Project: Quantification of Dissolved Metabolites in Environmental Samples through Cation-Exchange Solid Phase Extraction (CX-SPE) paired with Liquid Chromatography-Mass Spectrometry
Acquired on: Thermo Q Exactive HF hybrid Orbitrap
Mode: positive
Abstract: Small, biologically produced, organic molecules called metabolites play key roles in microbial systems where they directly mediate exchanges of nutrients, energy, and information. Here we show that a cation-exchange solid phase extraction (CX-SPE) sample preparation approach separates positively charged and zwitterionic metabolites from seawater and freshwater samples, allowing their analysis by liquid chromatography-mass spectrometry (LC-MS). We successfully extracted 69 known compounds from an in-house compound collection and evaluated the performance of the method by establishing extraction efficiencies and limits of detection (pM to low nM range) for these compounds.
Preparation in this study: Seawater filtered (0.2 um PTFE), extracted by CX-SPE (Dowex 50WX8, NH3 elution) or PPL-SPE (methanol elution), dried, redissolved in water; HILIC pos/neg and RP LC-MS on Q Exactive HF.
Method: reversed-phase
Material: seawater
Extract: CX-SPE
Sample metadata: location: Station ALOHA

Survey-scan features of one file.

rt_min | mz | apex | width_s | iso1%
0.62 | 102.034 | 8.7e6 | 1 | -
0.62 | 154.990 | 2.5e6 | 2 | -
0.62 | 111.021 | 1.2e6 | 2 | -
0.62 | 223.988 | 7.9e5 | 1 | -
0.62 | 109.522 | 6.1e5 | 1 | -
0.63 | 214.090 | 1.2e8 | 2 | 11
0.63 | 118.065 | 2.2e7 | 1 | 8
0.63 | 158.027 | 7.0e6 | 2 | 6
0.63 | 141.000 | 4.2e6 | 2 | -
0.63 | 142.939 | 3.6e6 | 2 | -
0.63 | 147.031 | 3.3e6 | 1 | -
0.63 | 173.030 | 2.6e6 | 2 | -
0.63 | 262.888 | 1.6e6 | 1 | -
0.63 | 165.983 | 1.4e6 | 2 | -
0.63 | 113.964 | 8.3e5 | 2 | -
0.63 | 212.074 | 8.3e5 | 2 | -
0.63 | 215.090 | 7.5e5 | 2 | -
0.63 | 151.035 | 1.4e6 | 2 | 10
0.63 | 391.284 | 6.6e5 | 2 | 25
0.63 | 447.347 | 5.2e5 | 1 | -
0.64 | 164.921 | 4.6e6 | 2 | -
0.64 | 180.894 | 2.0e6 | 3 | -
0.64 | 222.879 | 7.5e5 | 2 | -
0.64 | 139.988 | 6.3e5 | 2 | -
0.64 | 216.994 | 5.9e5 | 3 | -
0.64 | 128.951 | 5.6e5 | 2 | -
0.65 | 238.853 | 5.9e5 | 3 | -
0.66 | 156.954 | 1.3e6 | 3 | -
0.66 | 214.913 | 7.5e5 | 2 | -
0.66 | 172.928 | 7.0e5 | 2 | -
0.66 | 138.907 | 9.1e5 | 2 | -
0.66 | 196.865 | 7.1e5 | 3 | -
0.66 | 198.862 | 6.7e5 | 3 | -
0.66 | 140.904 | 5.6e5 | 3 | -
0.66 | 214.836 | 5.5e5 | 3 | -
0.67 | 96.922 | 3.3e6 | 3 | -
0.67 | 114.893 | 1.2e6 | 3 | -
0.67 | 98.919 | 1.2e6 | 3 | -
0.67 | 272.795 | 1.1e6 | 3 | -
0.67 | 256.821 | 9.9e5 | 2 | -
